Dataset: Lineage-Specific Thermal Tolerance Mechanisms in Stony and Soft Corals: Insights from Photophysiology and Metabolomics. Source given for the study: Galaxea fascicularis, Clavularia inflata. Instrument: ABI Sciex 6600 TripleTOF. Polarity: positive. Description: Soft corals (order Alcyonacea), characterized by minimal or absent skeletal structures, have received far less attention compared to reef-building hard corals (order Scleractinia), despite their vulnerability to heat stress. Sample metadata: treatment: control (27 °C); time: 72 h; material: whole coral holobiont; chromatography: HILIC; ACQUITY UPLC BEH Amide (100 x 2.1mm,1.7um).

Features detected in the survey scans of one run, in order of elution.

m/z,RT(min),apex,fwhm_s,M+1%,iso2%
695.326,3.21,1.1e6,11,60,-
416.337,3.22,6.8e6,5,25,-
415.157,3.22,3.0e6,4,-,-
174.124,3.22,1.8e6,3,-,-
417.174,3.22,1.8e6,7,-,-
180.102,3.22,1.1e6,4,-,-
582.401,3.23,6.2e6,5,44,-
628.443,3.23,5.8e6,3,33,-
508.377,3.23,3.3e6,4,35,-
518.359,3.23,2.9e6,4,-,-
412.306,3.23,2.7e6,6,23,-
502.294,3.23,2.3e6,3,-,-
464.351,3.23,1.6e6,3,-,-
101.107,3.23,1.3e6,8,-,-
395.277,3.23,1.3e6,3,-,-
209.151,3.24,1.3e7,3,-,-
414.322,3.24,4.0e6,3,21,-
254.161,3.24,2.3e6,4,-,-
450.335,3.25,1.5e7,3,25,-
432.324,3.25,5.6e6,3,22,-
242.161,3.25,3.8e6,3,-,-
194.118,3.25,2.7e6,4,-,-
100.112,3.26,1.2e7,7,8,-
300.192,3.26,4.3e6,3,-,-
480.309,3.26,4.0e6,3,-,-
266.212,3.26,2.6e6,5,-,-
289.158,3.26,2.1e6,3,-,-
319.114,3.26,1.4e6,5,-,-
339.289,3.26,1.3e6,3,-,-
312.217,3.27,2.7e6,3,-,-
365.193,3.27,1.7e6,3,-,-
538.263,3.27,1.5e6,3,-,-
124.024,3.28,1.3e7,12,-,-
410.290,3.28,2.5e6,5,24,-
436.319,3.28,1.1e6,3,-,-
277.139,3.30,3.1e6,3,-,-
561.862,3.30,2.4e6,3,-,-
490.328,3.30,1.8e6,3,-,-
425.303,3.30,1.6e6,3,-,-
550.336,3.30,1.4e6,4,-,-
527.283,3.30,1.1e6,5,-,-
112.051,3.31,7.8e6,4,-,-
132.102,3.31,2.6e6,5,-,-
174.124,3.32,5.2e6,3,-,-
454.330,3.32,4.5e6,3,27,10
74.097,3.32,3.1e6,23,-,-
402.322,3.32,2.7e6,7,24,-
400.306,3.32,2.7e6,5,30,-
600.411,3.32,2.3e6,3,38,-
201.087,3.32,2.0e6,19,-,-
413.236,3.32,1.8e6,5,23,-
124.024,3.33,1.4e7,3,-,-
219.098,3.33,9.7e6,22,-,-
214.166,3.33,8.8e6,3,-,-
112.087,3.33,8.1e6,3,-,-
178.134,3.33,7.6e6,3,10,-
427.390,3.33,7.5e6,3,29,-
349.285,3.33,3.0e6,5,17,-
70.065,3.33,2.5e6,3,-,-
673.528,3.33,1.9e6,4,49,-
155.129,3.33,1.5e6,3,-,-
548.504,3.33,1.4e6,4,44,-
165.114,3.33,1.1e6,48,-,-
659.513,3.34,6.3e6,4,39,8
594.364,3.34,5.3e6,7,37,9
534.489,3.34,4.9e6,3,41,-
141.102,3.34,3.0e6,7,-,-
188.128,3.34,1.9e6,3,-,-
415.157,3.34,1.7e6,5,-,-
138.103,3.34,1.5e6,35,-,-
641.503,3.34,1.4e6,3,-,-
516.478,3.34,1.3e6,3,-,-
413.374,3.35,5.0e6,3,23,-
440.314,3.35,1.1e6,3,-,-
299.160,3.36,2.2e6,3,-,-
288.217,3.37,3.9e6,3,-,-
347.183,3.37,3.5e6,3,-,-
418.182,3.37,2.8e6,5,18,-
399.358,3.38,1.3e7,3,26,-
388.306,3.38,7.5e6,3,21,-
386.290,3.38,6.2e6,3,23,-
266.070,3.38,1.6e6,5,-,-
174.149,3.40,6.2e6,4,10,-
195.135,3.40,2.5e6,3,-,-
224.041,3.40,1.1e6,3,-,-
482.325,3.40,1.1e6,6,-,-
88.112,3.41,4.7e6,4,-,-
398.290,3.41,2.6e6,5,27,-
592.349,3.41,1.5e6,3,-,-
968.660,3.42,3.7e6,4,62,21
513.267,3.42,1.5e6,5,-,-
436.216,3.42,1.3e6,9,34,-
481.340,3.42,1.2e6,5,-,-
384.275,3.43,5.1e6,4,23,-
347.145,3.43,1.7e6,11,-,-
954.644,3.43,1.3e6,3,58,-
604.346,3.43,1.2e6,3,-,-
124.087,3.44,1.1e7,7,6,-
940.628,3.44,1.7e6,3,63,-
415.282,3.44,1.5e6,5,-,-
115.123,3.44,1.4e6,13,-,-
216.124,3.44,1.4e6,4,-,-
382.259,3.44,1.3e6,3,-,-
452.350,3.44,1.3e6,3,-,-
434.340,3.45,7.8e6,3,26,-
286.201,3.45,4.7e6,3,-,-
256.166,3.45,3.5e6,3,-,-
286.176,3.46,2.4e6,3,-,-
174.113,3.46,2.1e6,8,-,-
420.324,3.47,1.5e6,3,-,-
451.255,3.47,1.2e6,3,-,-
112.051,3.48,1.2e7,4,4,-
168.066,3.48,7.6e6,5,8,-
168.125,3.48,5.6e6,4,-,-
298.090,3.48,5.5e6,5,14,-
297.185,3.48,2.7e6,5,22,-
182.045,3.48,2.7e6,5,-,-
154.014,3.48,1.9e6,5,-,-
254.100,3.48,1.7e6,4,-,-
315.196,3.48,1.2e6,4,-,-
467.226,3.49,3.0e6,3,-,-
185.045,3.49,1.3e6,5,-,-
152.071,3.51,2.6e6,4,-,-
177.066,3.52,5.3e6,47,-,-
207.105,3.52,1.4e6,3,-,-
372.275,3.52,1.3e6,7,-,-
216.079,3.52,1.2e6,3,-,-
307.224,3.53,7.2e6,6,15,-
452.809,3.53,3.9e6,7,57,-
482.347,3.53,1.3e6,10,29,-
84.045,3.53,1.2e6,21,-,-
351.253,3.54,5.3e6,3,29,-
697.342,3.54,3.1e6,3,-,-
349.238,3.54,1.7e6,3,-,-
259.206,3.54,1.1e6,5,-,-
294.229,3.55,3.1e6,5,-,-
692.386,3.55,1.7e6,3,-,-
252.218,3.55,1.4e6,3,-,-
397.220,3.55,1.4e6,3,-,-
247.093,3.55,1.1e6,3,-,-
404.167,3.56,3.7e6,10,17,-
102.055,3.56,1.1e6,19,-,-
116.107,3.57,3.1e6,4,-,-
471.416,3.58,2.4e6,3,-,-
360.275,3.58,1.9e6,3,-,-
464.335,3.58,1.4e6,3,-,-
160.108,3.59,6.6e6,3,-,-
142.098,3.59,2.8e6,4,-,-
457.400,3.61,8.0e6,3,26,-
180.150,3.61,8.0e6,4,10,-
469.401,3.61,1.4e6,3,-,-
279.229,3.61,1.1e6,5,-,-
467.385,3.62,2.1e6,3,-,-
402.235,3.62,1.3e6,5,-,-
185.082,3.62,1.1e6,47,-,-
434.276,3.62,1.1e6,5,-,-
594.364,3.63,2.1e6,3,-,-
120.056,3.63,1.9e6,48,-,-
701.264,3.63,1.9e6,23,-,-
697.341,3.63,1.7e6,3,-,-
695.325,3.63,1.2e6,3,-,-
241.119,3.63,1.1e6,10,-,-
425.374,3.64,8.6e6,3,-,-
525.375,3.64,4.6e6,3,33,-
465.367,3.64,3.6e6,3,25,-
407.363,3.64,2.1e6,3,-,-
135.015,3.64,1.1e6,5,-,-
541.353,3.64,1.1e6,3,-,-
258.145,3.65,6.9e6,7,12,-
351.287,3.65,6.8e6,4,20,-
199.071,3.65,2.2e6,7,-,-
304.132,3.65,1.3e6,4,-,-
453.210,3.66,9.2e6,3,21,-
552.367,3.66,5.6e6,3,30,-
441.369,3.66,3.7e6,3,31,-
180.102,3.66,1.4e6,4,-,-
212.176,3.67,6.5e6,11,15,-
176.128,3.67,2.8e6,4,-,-
411.358,3.67,2.1e6,3,-,-
183.076,3.67,1.2e6,13,-,-
260.186,3.69,5.3e6,3,-,-
215.053,3.69,4.9e6,4,-,-
538.351,3.69,3.4e6,3,26,-
218.118,3.69,1.5e6,5,-,-
160.037,3.70,2.9e6,3,-,-
184.119,3.70,1.9e6,4,-,-
196.108,3.70,1.5e6,4,-,-
198.080,3.72,6.7e6,6,-,-
397.343,3.72,6.2e6,3,30,-
94.065,3.72,4.4e6,4,-,-
137.046,3.72,4.2e6,12,-,-
497.344,3.72,3.4e6,3,48,-
437.336,3.72,2.6e6,3,-,-
242.150,3.72,2.2e6,5,-,-
215.139,3.72,2.2e6,4,-,-
455.177,3.72,2.1e6,5,20,-
158.129,3.72,1.8e6,11,-,-
291.070,3.72,1.7e6,11,-,-
379.332,3.72,1.5e6,3,-,-
201.160,3.72,1.3e6,5,-,-
398.327,3.72,1.1e6,3,-,-
172.097,3.73,1.5e7,4,9,-
368.193,3.73,3.3e6,3,-,-
413.337,3.73,1.2e6,3,-,-
232.142,3.74,5.2e6,3,-,-
337.094,3.74,3.1e6,5,16,-
214.119,3.74,2.0e6,3,-,-
253.127,3.74,1.7e6,3,-,-
171.113,3.74,1.3e6,3,-,-
401.338,3.75,1.4e7,3,31,-
190.108,3.75,3.0e6,5,-,-
262.092,3.77,3.7e6,4,-,-
402.285,3.77,1.9e6,3,-,-
298.274,3.77,1.7e6,3,-,-
265.082,3.77,1.1e6,16,-,-
154.050,3.77,1.1e6,3,-,-
162.059,3.78,3.5e6,3,14,-
388.219,3.78,2.2e6,4,-,-
383.145,3.79,1.2e7,12,19,-
397.161,3.79,1.1e7,16,-,-
162.113,3.79,6.1e6,4,-,-
152.057,3.79,2.3e6,5,-,-
272.113,3.79,2.0e6,7,-,-
258.097,3.79,2.0e6,9,-,-
418.182,3.79,1.5e6,6,-,-
371.145,3.79,1.3e6,5,-,-
275.124,3.79,1.2e6,12,-,-
298.090,3.79,1.1e6,15,-,-
267.098,3.79,1.1e6,14,-,-
282.191,3.79,1.1e6,13,-,-
168.066,3.79,1.0e6,11,-,-
304.133,3.80,1.1e7,5,14,4
98.976,3.80,8.7e6,44,-,-
436.327,3.80,4.1e6,3,32,-
182.115,3.80,1.7e6,3,-,-
100.112,3.82,6.1e6,5,-,-
143.129,3.82,2.4e6,17,-,-
204.102,3.82,1.3e6,4,-,-
170.140,3.83,6.5e6,17,7,-
140.082,3.83,3.9e6,3,-,-
252.134,3.83,2.6e6,4,-,-
168.077,3.83,1.3e6,6,-,-
400.269,3.83,1.3e6,3,-,-
184.064,3.85,9.8e6,5,6,-
337.321,3.85,5.3e6,8,18,-
252.232,3.85,5.2e6,8,18,-
159.067,3.85,1.1e6,58,-,-
100.112,3.86,5.9e6,11,-,-
212.068,3.86,5.0e6,4,-,-
272.080,3.86,4.0e6,3,-,-
343.245,3.86,1.9e6,3,-,-
98.097,3.86,1.3e6,4,-,-
127.063,3.86,1.2e6,5,-,-
274.114,3.86,1.2e6,3,-,-
87.068,3.86,1.1e6,3,-,-
368.266,3.87,1.3e7,5,21,-
157.108,3.87,1.2e7,3,8,-
175.110,3.87,5.2e6,4,-,-
256.103,3.87,3.8e6,3,-,-
369.200,3.87,2.1e6,3,-,-
330.214,3.87,2.0e6,3,-,-
232.165,3.87,2.0e6,3,-,-
297.129,3.87,1.4e6,3,-,-
154.053,3.88,3.7e6,4,-,-
351.119,3.88,2.6e6,12,-,-
137.046,3.89,2.7e6,9,-,-
525.219,3.89,1.6e6,9,-,-
259.093,3.89,1.6e6,7,-,-
128.082,3.89,1.5e6,6,-,-
298.274,3.89,1.4e6,6,-,-
722.460,3.89,1.1e6,5,-,-
295.122,3.90,2.8e6,4,-,-
562.201,3.90,1.7e6,23,-,-
415.171,3.91,1.3e7,5,20,-
554.235,3.91,1.1e7,9,30,6
429.187,3.91,8.0e6,5,20,-
680.286,3.91,7.4e6,5,24,-
549.219,3.91,7.3e6,12,33,-
384.177,3.91,7.0e6,12,23,-
433.182,3.91,5.8e6,23,21,-
99.055,3.91,5.4e6,9,-,-
400.172,3.91,5.4e6,5,19,-
790.314,3.91,5.1e6,5,37,11
804.329,3.91,4.9e6,3,41,-
297.185,3.91,4.2e6,12,20,-
447.197,3.91,3.8e6,25,-,-
508.193,3.91,3.8e6,17,27,-
522.208,3.91,3.4e6,5,25,-
414.187,3.91,3.3e6,4,22,-
464.166,3.91,2.7e6,17,27,-
437.153,3.91,2.5e6,15,21,-
423.137,3.91,2.4e6,7,-,-
535.204,3.91,2.3e6,10,-,-
687.249,3.91,2.2e6,7,-,-
633.241,3.91,2.2e6,9,25,-
398.164,3.91,2.2e6,11,-,-
337.104,3.91,2.2e6,5,-,-
321.156,3.91,2.2e6,19,-,-
674.268,3.91,1.7e6,9,-,-
424.172,3.91,1.6e6,11,-,-
432.197,3.91,1.6e6,5,-,-
172.097,3.91,1.5e6,3,-,-
558.229,3.91,1.4e6,29,-,-
410.233,3.91,1.4e6,7,-,-
227.066,3.91,1.4e6,6,-,-
526.203,3.91,1.4e6,5,-,-
660.253,3.91,1.3e6,6,-,-
572.245,3.91,1.3e6,26,-,-
370.161,3.91,1.2e6,21,-,-
543.230,3.91,1.2e6,15,-,-
512.335,3.93,5.3e6,5,25,-
226.144,3.93,5.2e6,8,14,-
247.167,3.93,2.1e6,36,-,-
365.135,3.93,1.2e6,13,-,-
124.087,3.94,4.4e6,27,-,-
177.066,3.94,4.0e6,9,-,-
176.074,3.94,1.1e6,3,-,-
158.118,3.95,1.3e7,4,9,-
126.078,3.95,5.1e6,11,-,-
162.055,3.95,2.5e6,9,-,-
371.197,3.97,2.3e6,3,-,-
281.172,3.97,1.4e6,4,-,-
254.161,3.97,1.4e6,3,-,-
190.051,3.98,6.7e6,4,-,-
290.171,3.98,5.2e6,4,13,-
206.025,3.98,3.4e6,3,-,-
226.122,3.98,1.5e6,3,-,-
285.101,3.98,1.4e6,3,-,-
384.396,3.98,1.2e6,8,-,-
236.035,3.99,1.5e7,4,7,11
256.133,3.99,1.1e7,3,6,-
584.196,3.99,9.8e6,3,22,16
365.141,3.99,9.8e6,3,-,-
387.123,3.99,8.9e6,3,10,-
355.153,3.99,5.3e6,3,-,-
433.108,3.99,5.0e6,3,-,-
298.081,3.99,3.1e6,5,-,-
630.180,3.99,2.5e6,3,-,-
296.048,3.99,2.3e6,5,26,-
328.212,3.99,2.2e6,3,-,-
242.117,3.99,1.9e6,4,-,-
337.202,3.99,1.7e6,5,-,-
337.074,3.99,1.7e6,5,-,-
314.058,3.99,1.3e6,3,-,-
216.134,3.99,1.2e6,5,-,-
414.202,4.00,1.1e7,3,-,-
180.063,4.00,3.4e6,4,-,-
377.135,4.00,3.2e6,3,-,-
321.097,4.00,3.0e6,5,-,-
280.070,4.00,2.0e6,4,-,-
374.203,4.00,1.7e6,3,-,-
229.129,4.00,1.7e6,5,-,-
199.078,4.00,1.7e6,5,-,-
315.195,4.00,1.6e6,13,-,-
144.066,4.01,1.2e7,7,7,-
84.081,4.01,8.3e6,4,-,-
351.301,4.01,6.2e6,4,22,-
412.353,4.01,5.6e6,4,22,-
176.092,4.01,4.6e6,9,-,-
150.078,4.01,3.1e6,5,-,-
239.114,4.03,2.2e6,3,-,-
325.187,4.03,1.3e6,4,-,-
114.103,4.04,8.5e6,2,8,-
111.092,4.04,4.8e6,3,-,-
380.364,4.04,3.4e6,14,27,-
303.166,4.04,2.1e6,5,-,-
171.137,4.06,1.5e7,4,10,-
114.103,4.06,1.5e7,3,5,-
112.087,4.06,8.5e6,4,6,-
70.065,4.06,7.6e6,4,-,-
343.245,4.06,5.9e6,3,-,-
313.198,4.06,4.6e6,4,14,-
144.127,4.06,4.6e6,4,-,-
126.103,4.06,4.6e6,5,-,-
100.076,4.06,4.4e6,8,-,-
130.086,4.06,2.2e6,5,-,-
192.102,4.06,1.8e6,4,-,-
72.081,4.06,1.7e6,5,-,-
187.108,4.06,1.1e6,4,-,-
324.239,4.07,1.5e6,5,-,-
153.114,4.07,1.3e6,3,-,-
797.309,4.07,1.1e6,26,-,-
168.124,4.09,1.8e6,9,-,-
112.076,4.09,1.5e6,8,-,-
237.079,4.09,1.1e6,6,-,-
99.055,4.11,5.4e6,19,-,-
162.055,4.11,2.1e6,16,-,-
216.098,4.12,1.9e6,11,-,-
114.091,4.12,1.8e6,23,-,-
227.139,4.12,1.3e6,9,-,-
93.037,4.14,1.5e7,4,4,5
181.097,4.14,7.1e6,4,-,-
112.051,4.14,1.8e6,14,-,-
83.061,4.15,6.8e6,20,-,-
214.191,4.15,3.8e6,4,-,-
225.207,4.15,2.5e6,11,-,-
437.324,4.16,7.2e6,4,27,-
196.094,4.17,3.2e6,4,-,-
98.097,4.18,6.2e6,4,-,-
176.103,4.18,5.1e6,3,-,-
